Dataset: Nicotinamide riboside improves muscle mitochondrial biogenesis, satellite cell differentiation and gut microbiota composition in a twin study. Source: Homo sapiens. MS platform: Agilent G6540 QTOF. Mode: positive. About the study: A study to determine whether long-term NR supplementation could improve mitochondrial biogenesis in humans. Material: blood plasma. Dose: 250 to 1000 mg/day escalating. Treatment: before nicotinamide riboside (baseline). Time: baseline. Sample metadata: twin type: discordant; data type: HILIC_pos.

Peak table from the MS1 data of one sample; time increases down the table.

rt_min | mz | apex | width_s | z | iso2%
2.55 | 344.226 | 4.1e2 | 4 | - | -
2.55 | 784.581 | 4.0e2 | 6 | - | -
2.56 | 260.150 | 1.5e3 | 5 | - | -
2.56 | 227.176 | 1.5e3 | 4 | - | -
2.56 | 346.132 | 5.0e2 | 12 | - | -
2.56 | 176.143 | 4.8e2 | 10 | - | -
2.56 | 155.118 | 4.7e2 | 12 | - | -
2.56 | 315.088 | 4.6e2 | 6 | - | -
2.57 | 316.322 | 6.9e2 | 16 | - | -
2.57 | 708.503 | 5.8e2 | 5 | - | -
2.57 | 498.402 | 4.5e2 | 7 | - | -
2.57 | 408.176 | 4.2e2 | 4 | - | -
2.58 | 259.014 | 1.8e3 | 3 | - | -
2.58 | 279.170 | 1.3e3 | 4 | - | -
2.58 | 322.285 | 8.0e2 | 29 | - | -
2.58 | 181.169 | 5.7e2 | 21 | - | -
2.58 | 386.124 | 5.3e2 | 13 | - | -
2.58 | 262.251 | 5.2e2 | 3 | - | -
2.58 | 300.040 | 4.9e2 | 4 | - | -
2.58 | 266.106 | 4.7e2 | 7 | - | -
2.58 | 213.145 | 4.4e2 | 3 | - | -
2.58 | 312.161 | 4.3e2 | 13 | - | -
2.59 | 337.143 | 1.1e3 | 10 | - | -
2.59 | 193.145 | 7.4e2 | 5 | - | -
2.59 | 222.112 | 6.0e2 | 8 | - | -
2.59 | 470.807 | 5.8e2 | 7 | - | -
2.59 | 548.858 | 5.6e2 | 2 | - | -
2.59 | 105.042 | 5.2e2 | 13 | - | -
2.59 | 440.376 | 4.7e2 | 7 | - | -
2.59 | 265.117 | 4.7e2 | 15 | - | -
2.59 | 172.132 | 4.4e2 | 13 | - | -
2.59 | 157.169 | 4.2e2 | 13 | - | -
2.60 | 302.195 | 8.8e2 | 4 | - | -
2.60 | 158.068 | 6.5e2 | 7 | - | -
2.60 | 391.343 | 6.2e2 | 9 | - | -
2.60 | 364.142 | 4.8e2 | 20 | - | -
2.60 | 398.374 | 4.4e2 | 16 | - | -
2.60 | 131.930 | 4.1e2 | 15 | - | -
2.61 | 122.081 | 1.4e3 | 10 | - | -
2.61 | 190.050 | 1.2e3 | 2 | - | -
